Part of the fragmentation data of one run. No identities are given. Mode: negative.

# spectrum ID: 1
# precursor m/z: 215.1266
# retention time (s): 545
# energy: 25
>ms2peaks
[215.008,100.00];
[215.057,0.94];
[215.047,0.68]
END

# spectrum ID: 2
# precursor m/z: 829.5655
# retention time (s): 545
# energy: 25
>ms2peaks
[304.234,100.00];
[769.543,85.21];
[303.231,72.51];
[305.237,57.42];
[256.235,37.06];
[255.231,36.84];
[257.238,20.84];
[768.540,19.79];
[306.241,13.81];
[767.545,10.86];
[482.314,10.00];
[481.310,6.70];
[337.906,5.82];
[88.074,4.48]
END

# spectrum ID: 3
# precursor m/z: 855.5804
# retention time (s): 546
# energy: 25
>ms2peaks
[304.234,100.00];
[795.562,85.89];
[303.231,66.02];
[305.238,46.75];
[282.250,38.06];
[281.247,30.88];
[283.253,20.28];
[794.554,17.03];
[306.240,14.99];
[96.958,7.38];
[508.329,7.26];
[260.245,5.65];
[284.258,5.65];
[261.248,5.43];
[507.327,5.30];
[330.252,5.26];
[168.038,4.91];
[506.317,4.83]
END

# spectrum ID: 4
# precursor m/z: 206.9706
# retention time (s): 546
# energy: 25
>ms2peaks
[162.981,100.00];
[206.971,48.14];
[118.991,15.49]
END

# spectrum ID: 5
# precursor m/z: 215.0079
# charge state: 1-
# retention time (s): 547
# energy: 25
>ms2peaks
[215.008,100.00];
[215.057,0.85]
END

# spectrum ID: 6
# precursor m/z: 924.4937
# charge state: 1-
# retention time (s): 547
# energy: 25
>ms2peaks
[788.520,100.00];
[327.231,89.36];
[281.247,51.61];
[283.240,32.20];
[856.509,12.87];
[478.293,10.04];
[112.984,9.80];
[878.497,5.68];
[140.010,5.08];
[229.194,5.00];
[460.284,4.14]
END

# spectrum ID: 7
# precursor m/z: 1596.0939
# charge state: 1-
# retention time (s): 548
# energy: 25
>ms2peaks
[327.231,100.00];
[788.519,81.49];
[281.247,70.90];
[283.241,36.67];
[478.289,17.63];
[789.518,6.51];
[301.554,6.47];
[229.194,4.10];
[87.613,4.09]
END

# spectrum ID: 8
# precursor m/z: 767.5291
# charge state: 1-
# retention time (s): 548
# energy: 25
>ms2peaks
[767.529,100.00];
[255.231,72.17];
[303.231,60.21];
[304.234,55.66];
[279.231,27.15];
[256.235,16.81];
[75.007,9.33];
[110.935,9.09];
[259.246,6.71];
[565.629,6.09];
[121.024,5.53]
END

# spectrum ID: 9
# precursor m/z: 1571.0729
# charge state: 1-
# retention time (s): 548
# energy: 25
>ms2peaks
[327.231,100.00];
[788.518,48.05];
[281.247,39.14];
[762.503,30.08];
[283.238,29.54];
[255.231,26.15];
[478.290,14.86];
[229.195,6.79];
[873.418,6.23];
[569.073,5.63];
[176.671,5.50];
[730.565,5.36];
[369.718,5.11];
[186.456,4.98];
[91.703,4.65];
[82.465,4.64]
END

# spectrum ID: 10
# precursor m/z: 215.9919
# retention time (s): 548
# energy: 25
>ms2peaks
[215.992,100.00];
[144.007,2.26];
[172.002,0.51]
END

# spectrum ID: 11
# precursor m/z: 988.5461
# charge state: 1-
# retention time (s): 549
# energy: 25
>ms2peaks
[112.984,100.00];
[180.970,8.70];
[599.601,4.43]
END

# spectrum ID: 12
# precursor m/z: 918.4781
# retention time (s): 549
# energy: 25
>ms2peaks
[918.480,100.00];
[562.238,43.68];
[158.977,34.33];
[160.975,24.41];
[112.984,23.38];
[608.236,22.42];
[538.259,20.62];
[461.952,20.56];
[844.340,17.55];
[488.310,17.48];
[80.005,17.11];
[199.156,16.27]
END

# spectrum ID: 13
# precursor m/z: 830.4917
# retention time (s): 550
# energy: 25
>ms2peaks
[327.231,100.00];
[255.230,90.62];
[762.505,73.19];
[283.241,29.66];
[354.760,18.68];
[452.277,18.19];
[147.115,15.78]
END

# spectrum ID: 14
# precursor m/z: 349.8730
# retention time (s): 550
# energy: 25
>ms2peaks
[349.872,100.00];
[126.903,11.36];
[144.892,1.77];
[110.930,1.54]
END

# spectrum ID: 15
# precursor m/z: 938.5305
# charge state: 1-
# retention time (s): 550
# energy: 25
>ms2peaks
[112.984,100.00];
[180.971,9.03]
END

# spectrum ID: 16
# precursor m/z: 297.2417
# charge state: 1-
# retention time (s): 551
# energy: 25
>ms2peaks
[297.241,100.00];
[253.252,2.57]
END

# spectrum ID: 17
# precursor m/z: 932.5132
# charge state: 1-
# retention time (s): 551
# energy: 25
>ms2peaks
[174.954,100.00];
[146.959,31.67];
[118.964,4.14]
END

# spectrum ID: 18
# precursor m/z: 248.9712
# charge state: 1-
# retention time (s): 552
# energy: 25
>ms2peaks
[248.971,100.00];
[241.161,1.04]
END

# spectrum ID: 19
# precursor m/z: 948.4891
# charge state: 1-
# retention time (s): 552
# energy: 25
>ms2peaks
[146.937,100.00];
[190.927,53.86];
[102.947,41.63];
[369.154,6.30];
[153.080,6.19];
[392.730,6.02];
[296.219,5.84];
[126.928,5.76]
END

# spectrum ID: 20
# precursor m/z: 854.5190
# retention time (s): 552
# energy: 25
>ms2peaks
[96.958,100.00];
[303.230,37.18];
[304.234,35.21];
[281.246,14.59];
[282.249,14.11];
[793.554,13.42];
[794.554,11.35];
[79.956,5.07]
END

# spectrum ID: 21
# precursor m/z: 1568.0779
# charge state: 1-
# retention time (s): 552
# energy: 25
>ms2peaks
[723.492,100.00];
[283.262,99.95];
[419.254,95.95];
[301.549,90.67];
[810.523,70.41];
[303.231,48.12];
[152.995,45.17];
[437.268,41.58];
[78.958,21.23];
[98.261,16.74];
[726.862,14.94];
[273.475,14.31];
[622.895,14.15];
[121.447,12.66];
[219.491,12.62];
[249.389,12.15];
[193.095,11.79];
[108.110,11.35]
END

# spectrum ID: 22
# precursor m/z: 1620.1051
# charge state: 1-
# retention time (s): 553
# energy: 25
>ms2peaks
[861.545,100.00];
[283.262,17.58];
[279.231,16.72];
[241.010,13.78];
[419.254,10.91];
[862.550,9.08];
[581.307,7.76];
[152.994,4.63];
[95.726,4.02]
END

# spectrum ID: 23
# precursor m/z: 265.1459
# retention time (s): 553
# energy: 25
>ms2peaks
[265.146,100.00];
[96.959,3.47]
END

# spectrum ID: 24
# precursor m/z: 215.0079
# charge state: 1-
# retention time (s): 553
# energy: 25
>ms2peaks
[215.008,100.00];
[215.057,0.93];
[215.127,0.57];
[215.047,0.57]
END

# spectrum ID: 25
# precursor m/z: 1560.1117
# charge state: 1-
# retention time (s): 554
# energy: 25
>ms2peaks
[279.231,100.00];
[742.536,69.19];
[255.231,29.30];
[480.306,5.23]
END

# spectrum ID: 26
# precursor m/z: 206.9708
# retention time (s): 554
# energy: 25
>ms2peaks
[162.981,100.00];
[206.971,41.09];
[118.991,14.25]
END

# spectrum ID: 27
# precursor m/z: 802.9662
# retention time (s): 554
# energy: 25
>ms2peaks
[279.231,100.00];
[742.536,39.26];
[255.231,32.28];
[480.307,5.78]
END

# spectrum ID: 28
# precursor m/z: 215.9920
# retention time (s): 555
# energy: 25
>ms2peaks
[215.991,100.00];
[144.007,2.13]
END

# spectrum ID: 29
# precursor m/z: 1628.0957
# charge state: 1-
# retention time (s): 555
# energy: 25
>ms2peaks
[112.984,100.00];
[301.546,28.76];
[742.534,18.54];
[279.231,15.86];
[78.658,8.99];
[1584.404,8.87];
[80.179,8.56];
[168.026,8.20];
[126.205,8.01];
[103.756,7.95];
[110.983,7.62];
[262.928,7.50];
[453.525,7.03];
[146.217,6.86];
[136.698,6.59];
[110.921,6.52]
END

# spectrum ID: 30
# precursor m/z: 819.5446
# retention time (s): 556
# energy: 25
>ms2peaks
[279.231,100.00];
[280.234,59.23];
[769.548,38.09];
[282.251,33.45];
[281.246,31.52];
[229.888,28.44];
[378.344,27.98];
[366.248,26.00];
[114.914,25.90]
END

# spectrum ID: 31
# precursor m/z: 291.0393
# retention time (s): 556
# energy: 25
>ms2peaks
[291.039,100.00];
[109.150,2.86];
[161.039,2.74]
END

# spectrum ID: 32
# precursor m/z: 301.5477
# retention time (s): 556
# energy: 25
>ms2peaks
[110.930,100.00];
[98.262,96.76];
[87.647,92.54];
[124.628,89.23];
[231.251,80.77]
END

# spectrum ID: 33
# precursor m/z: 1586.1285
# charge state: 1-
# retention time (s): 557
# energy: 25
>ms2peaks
[279.231,100.00];
[742.536,38.26];
[768.552,37.43];
[281.246,24.28];
[255.230,16.93];
[303.230,10.40];
[301.556,8.80];
[480.306,4.75];
[766.537,4.02]
END

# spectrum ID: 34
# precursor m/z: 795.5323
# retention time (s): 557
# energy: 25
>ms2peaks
[279.231,100.00];
[795.533,71.53];
[303.231,67.53];
[280.234,56.84];
[304.233,53.22];
[743.528,40.26];
[255.231,25.95];
[295.190,21.39];
[87.092,20.89];
[180.075,19.47];
[87.978,19.08];
[256.236,18.96];
[263.209,18.48];
[187.907,17.48]
END

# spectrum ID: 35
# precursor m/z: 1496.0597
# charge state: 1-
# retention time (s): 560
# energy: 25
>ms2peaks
[303.231,100.00];
[738.501,62.84];
[255.230,43.09];
[716.868,11.05];
[666.040,9.00];
[1228.795,8.55]
END

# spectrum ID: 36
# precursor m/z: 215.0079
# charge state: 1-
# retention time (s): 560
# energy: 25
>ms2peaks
[215.008,100.00];
[215.057,0.83];
[215.047,0.57]
END

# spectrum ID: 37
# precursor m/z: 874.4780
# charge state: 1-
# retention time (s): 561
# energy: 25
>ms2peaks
[303.231,100.00];
[738.504,77.39];
[255.231,36.60];
[452.277,11.82];
[806.499,10.89];
[259.241,5.89];
[112.984,5.65];
[828.480,4.00]
END

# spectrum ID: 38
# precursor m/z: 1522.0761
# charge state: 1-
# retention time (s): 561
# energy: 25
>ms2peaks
[303.231,100.00];
[738.504,49.44];
[255.231,38.04];
[452.275,9.22];
[259.241,5.69];
[739.508,4.58]
END

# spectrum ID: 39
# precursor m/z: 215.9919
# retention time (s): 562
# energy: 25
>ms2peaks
[215.992,100.00];
[144.007,2.13]
END

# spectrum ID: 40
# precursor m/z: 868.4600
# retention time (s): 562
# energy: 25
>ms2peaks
[868.460,100.00];
[536.227,38.50];
[433.188,22.13];
[297.998,21.72];
[303.230,20.02];
[584.225,16.66];
[255.231,13.38];
[385.193,7.40];
[126.904,6.75];
[279.987,5.92];
[838.534,4.23];
[452.274,4.14];
[841.404,4.09];
[456.734,4.02];
[197.213,3.98];
[448.042,3.96];
[375.157,3.84];
[330.253,3.73]
END

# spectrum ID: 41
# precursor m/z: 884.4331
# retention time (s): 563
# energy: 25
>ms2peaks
[552.201,100.00];
[792.421,83.06];
[508.210,52.00];
[96.958,45.75];
[600.194,28.76];
[285.977,27.15];
[126.903,26.39];
[524.202,20.08];
[303.230,18.18];
[463.154,15.81];
[638.871,10.69];
[252.884,10.01];
[255.231,9.61]
END

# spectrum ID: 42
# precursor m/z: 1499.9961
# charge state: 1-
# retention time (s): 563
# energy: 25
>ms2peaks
[303.231,100.00];
[255.231,43.63];
[738.503,41.04];
[452.274,9.12];
[259.241,6.98];
[739.508,5.41]
END

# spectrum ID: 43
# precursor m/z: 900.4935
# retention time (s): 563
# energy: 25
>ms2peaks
[303.231,100.00];
[764.519,65.14];
[281.247,29.74];
[241.009,15.09];
[297.279,15.09];
[832.507,14.20];
[854.480,11.22];
[329.246,10.38];
[112.983,7.50];
[152.994,7.21];
[478.288,6.22];
[259.241,5.83];
[304.233,5.50];
[433.268,4.23];
[419.256,4.07]
END

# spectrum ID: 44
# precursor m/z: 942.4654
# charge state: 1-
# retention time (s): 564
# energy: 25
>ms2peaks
[738.502,100.00];
[303.231,95.61];
[255.231,29.10];
[112.984,28.32];
[806.486,14.43];
[452.272,9.81];
[158.977,8.08];
[355.224,7.35];
[100.883,7.03];
[481.332,6.22];
[128.157,6.16];
[268.768,6.15];
[267.767,5.81]
END

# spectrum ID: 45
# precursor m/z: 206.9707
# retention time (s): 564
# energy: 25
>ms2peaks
[162.981,100.00];
[206.971,42.19];
[118.991,15.32];
[164.894,4.28]
END

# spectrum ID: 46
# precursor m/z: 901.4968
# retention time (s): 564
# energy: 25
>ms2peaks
[303.231,100.00];
[765.522,79.59];
[304.234,47.90];
[281.246,34.18];
[764.513,19.43];
[833.508,18.98];
[282.251,14.39];
[241.011,11.93];
[297.277,11.76];
[112.984,11.04];
[152.994,8.04];
[329.246,7.67];
[298.281,6.81];
[78.957,6.76];
[434.273,6.71];
[229.830,5.79];
[297.032,5.77];
[330.250,5.22]
END

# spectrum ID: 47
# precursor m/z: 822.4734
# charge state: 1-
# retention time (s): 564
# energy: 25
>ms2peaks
[303.231,100.00];
[822.479,31.71];
[281.246,27.83];
[764.518,23.86];
[738.503,11.93];
[255.230,11.80];
[478.291,5.85];
[466.050,5.23];
[493.003,4.81];
[261.180,4.17]
END

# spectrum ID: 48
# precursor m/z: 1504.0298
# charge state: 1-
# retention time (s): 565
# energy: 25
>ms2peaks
[303.231,100.00];
[764.518,28.22];
[281.246,24.72];
[738.506,23.88];
[255.231,21.67];
[304.235,6.73];
[259.241,6.31];
[478.296,4.13]
END

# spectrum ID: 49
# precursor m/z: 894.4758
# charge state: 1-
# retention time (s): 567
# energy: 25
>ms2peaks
[894.479,100.00];
[562.243,46.36];
[433.188,26.59];
[303.230,25.54];
[584.228,23.03];
[297.998,20.47];
[112.984,13.75];
[281.246,10.74];
[279.987,8.12];
[126.904,6.99];
[715.029,5.11];
[196.036,4.84];
[445.163,4.63]
END

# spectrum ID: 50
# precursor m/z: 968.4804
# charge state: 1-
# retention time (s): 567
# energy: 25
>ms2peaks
[764.521,100.00];
[303.231,96.29];
[112.984,35.55];
[281.247,31.15];
[832.503,19.19];
[568.184,6.19];
[478.293,5.96];
[294.142,4.76];
[128.148,4.35];
[118.011,4.26];
[204.756,4.21];
[131.095,4.20];
[121.064,4.07]
END

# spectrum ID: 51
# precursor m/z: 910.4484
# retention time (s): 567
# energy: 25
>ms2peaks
[578.216,100.00];
[818.437,69.14];
[534.227,48.51];
[285.977,36.55];
[600.198,28.37];
[112.984,24.22];
[126.903,17.00];
[102.955,14.09];
[532.210,13.87];
[556.209,13.40];
[550.215,11.53];
[472.153,9.64];
[774.540,9.44];
[303.232,9.03];
[279.230,9.03];
[389.919,8.81];
[887.533,8.42];
[78.957,8.01]
END

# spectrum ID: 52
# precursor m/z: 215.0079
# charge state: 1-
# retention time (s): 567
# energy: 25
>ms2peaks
[215.008,100.00];
[214.959,0.78];
[215.057,0.70];
[215.126,0.52]
END

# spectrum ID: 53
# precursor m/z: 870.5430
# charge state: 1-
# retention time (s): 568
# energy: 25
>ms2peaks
[112.984,100.00];
[297.278,8.20];
[433.266,5.60];
[631.910,5.52];
[548.060,5.30];
[299.748,4.66]
END

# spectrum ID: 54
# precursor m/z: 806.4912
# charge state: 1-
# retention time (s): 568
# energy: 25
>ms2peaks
[303.230,100.00];
[738.506,40.89];
[255.231,36.84];
[452.276,11.11];
[761.820,5.53];
[284.043,5.53];
[93.926,5.05];
[173.963,4.70];
[198.192,4.42];
[109.127,4.22]
END

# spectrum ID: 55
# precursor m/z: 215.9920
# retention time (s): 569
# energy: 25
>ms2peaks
[215.991,100.00];
[144.007,2.00]
END

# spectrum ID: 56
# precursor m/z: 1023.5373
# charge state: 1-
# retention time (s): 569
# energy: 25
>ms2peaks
[887.560,100.00];
[283.264,15.92];
[305.247,15.76];
[419.254,13.68];
[241.010,12.79];
[581.308,9.79];
[505.746,5.46];
[102.955,5.10];
[578.208,4.59];
[114.940,4.30]
END

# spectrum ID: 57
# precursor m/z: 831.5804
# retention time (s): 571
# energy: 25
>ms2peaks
[306.250,100.00];
[771.559,68.41];
[305.246,66.41];
[307.253,54.00];
[256.234,36.47];
[255.231,31.93];
[308.254,16.69];
[770.559,14.36];
[257.237,11.02];
[769.544,6.77];
[481.310,5.57];
[482.312,4.35]
END

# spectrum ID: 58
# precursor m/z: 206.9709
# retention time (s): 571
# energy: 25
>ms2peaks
[162.981,100.00];
[206.971,45.48];
[118.991,17.61]
END

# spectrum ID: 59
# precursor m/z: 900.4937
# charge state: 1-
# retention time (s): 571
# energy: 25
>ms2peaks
[303.231,100.00];
[764.520,54.10];
[241.010,24.39];
[281.247,24.21];
[832.501,22.03];
[297.278,21.51];
[112.984,17.86];
[152.994,13.92];
[230.815,9.29];
[433.268,9.15];
[595.328,8.89];
[283.263,8.15];
[298.281,8.09];
[317.248,7.64];
[304.232,7.59];
[478.287,7.12];
[207.913,6.41];
[144.894,5.90]
END

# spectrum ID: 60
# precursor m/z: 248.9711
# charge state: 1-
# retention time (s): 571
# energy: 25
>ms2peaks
[248.971,100.00];
[112.984,13.22];
[180.911,2.78];
[227.111,1.06];
[219.209,0.96]
END

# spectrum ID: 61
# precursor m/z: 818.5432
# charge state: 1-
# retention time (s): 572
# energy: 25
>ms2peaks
[305.246,100.00];
[768.550,47.07];
[255.232,28.52];
[279.230,9.10];
[281.247,5.85];
[480.306,5.43];
[168.041,4.66]
END

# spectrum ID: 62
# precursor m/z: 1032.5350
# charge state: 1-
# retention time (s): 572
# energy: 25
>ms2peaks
[112.984,100.00];
[248.958,10.36];
[248.898,8.12];
[610.111,7.61];
[872.631,7.40];
[81.074,6.29];
[123.097,5.54]
END

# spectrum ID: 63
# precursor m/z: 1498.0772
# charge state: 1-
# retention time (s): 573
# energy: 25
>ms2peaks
[279.231,100.00];
[714.503,50.73];
[255.231,31.42];
[314.095,4.28]
END

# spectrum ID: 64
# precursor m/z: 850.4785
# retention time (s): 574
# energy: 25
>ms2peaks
[279.231,100.00];
[714.504,76.90];
[255.231,32.13];
[782.492,10.38];
[112.984,6.41];
[452.275,6.31];
[327.232,4.90]
END

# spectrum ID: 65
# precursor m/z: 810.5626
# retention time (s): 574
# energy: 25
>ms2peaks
[283.262,100.00];
[419.254,74.27];
[303.231,66.50];
[723.493,61.57];
[152.994,44.38];
[437.265,30.88];
[750.540,18.01];
[78.957,16.44];
[439.224,9.85];
[279.231,5.44];
[464.312,4.73];
[280.234,4.29];
[283.300,4.04]
END

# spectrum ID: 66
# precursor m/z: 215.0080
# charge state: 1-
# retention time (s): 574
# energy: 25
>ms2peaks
[215.008,100.00];
[214.958,0.81]
END

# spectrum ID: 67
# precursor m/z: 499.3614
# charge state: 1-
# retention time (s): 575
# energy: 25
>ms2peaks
[125.095,100.00];
[255.231,99.76];
[499.360,48.68];
[261.133,48.56];
[187.095,40.19];
[243.123,36.08];
[191.021,7.18];
[91.879,6.64];
[157.859,6.26];
[169.087,6.13]
END

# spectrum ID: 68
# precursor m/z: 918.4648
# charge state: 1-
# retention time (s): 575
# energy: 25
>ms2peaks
[279.231,100.00];
[714.505,91.75];
[112.984,47.71];
[255.231,34.72];
[782.488,15.66];
[452.277,7.24];
[701.292,6.99];
[321.025,6.54];
[289.128,5.68];
[437.217,5.60];
[99.034,5.29]
END

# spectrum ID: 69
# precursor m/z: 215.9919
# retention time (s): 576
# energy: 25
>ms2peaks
[215.991,100.00];
[144.007,2.36]
END

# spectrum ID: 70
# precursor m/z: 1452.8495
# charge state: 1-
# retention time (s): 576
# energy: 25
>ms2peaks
[279.231,100.00];
[306.081,88.43];
[714.500,37.74];
[255.232,32.28];
[87.007,28.17];
[1452.835,27.12];
[158.044,17.44];
[1145.756,10.83];
[101.023,10.42];
[144.893,6.49];
[154.049,6.49];
[202.068,6.42];
[331.847,6.41];
[1060.470,6.40];
[673.404,6.35];
[278.302,6.04];
[116.034,5.78]
END

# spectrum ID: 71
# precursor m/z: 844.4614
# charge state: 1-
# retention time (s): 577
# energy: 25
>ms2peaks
[327.231,100.00];
[776.522,89.16];
[844.458,72.51];
[269.246,69.34];
[283.241,46.63];
[305.246,31.03];
[279.231,23.06];
[466.292,21.95];
[794.571,15.73];
[281.246,14.71];
[536.233,14.58];
[327.271,12.07];
[560.229,11.79];
[409.187,11.18];
[297.998,11.13];
[196.036,10.01];
[804.572,8.48];
[181.037,8.42]
END

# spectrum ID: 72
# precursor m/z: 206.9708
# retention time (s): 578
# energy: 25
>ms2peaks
[162.981,100.00];
[206.971,44.21];
[118.991,15.54];
[121.028,4.77];
[164.893,4.29]
END

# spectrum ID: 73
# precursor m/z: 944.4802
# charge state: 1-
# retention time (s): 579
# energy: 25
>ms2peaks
[279.231,100.00];
[740.520,89.60];
[281.247,40.80];
[112.984,31.79];
[808.509,12.24];
[478.292,9.50];
[568.186,6.51];
[830.456,5.24];
[112.861,4.72];
[576.853,4.06];
[252.992,4.05];
[144.895,4.02]
END

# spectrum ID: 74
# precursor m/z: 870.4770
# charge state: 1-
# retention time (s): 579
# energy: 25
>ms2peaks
[870.477,100.00];
[112.984,36.35];
[279.232,28.03];
[562.246,26.27];
[560.228,20.78];
[409.188,18.32];
[297.999,15.98];
[281.246,9.63];
[96.958,7.90];
[279.986,6.05];
[467.391,5.55];
[327.229,5.46];
[516.243,5.40];
[296.810,4.77]
END

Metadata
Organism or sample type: Mus musculus
MS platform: Thermo Q Exactive Plus Orbitrap
Study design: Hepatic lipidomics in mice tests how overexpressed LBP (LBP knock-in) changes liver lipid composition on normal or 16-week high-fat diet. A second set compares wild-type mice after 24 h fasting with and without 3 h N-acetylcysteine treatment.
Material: liver
Method: negative mode, reversed phase C18
Time: 16 weeks
Treatment: normal diet
Genotype: LBP overexpression knock-in (LBP KI/KI)
Study: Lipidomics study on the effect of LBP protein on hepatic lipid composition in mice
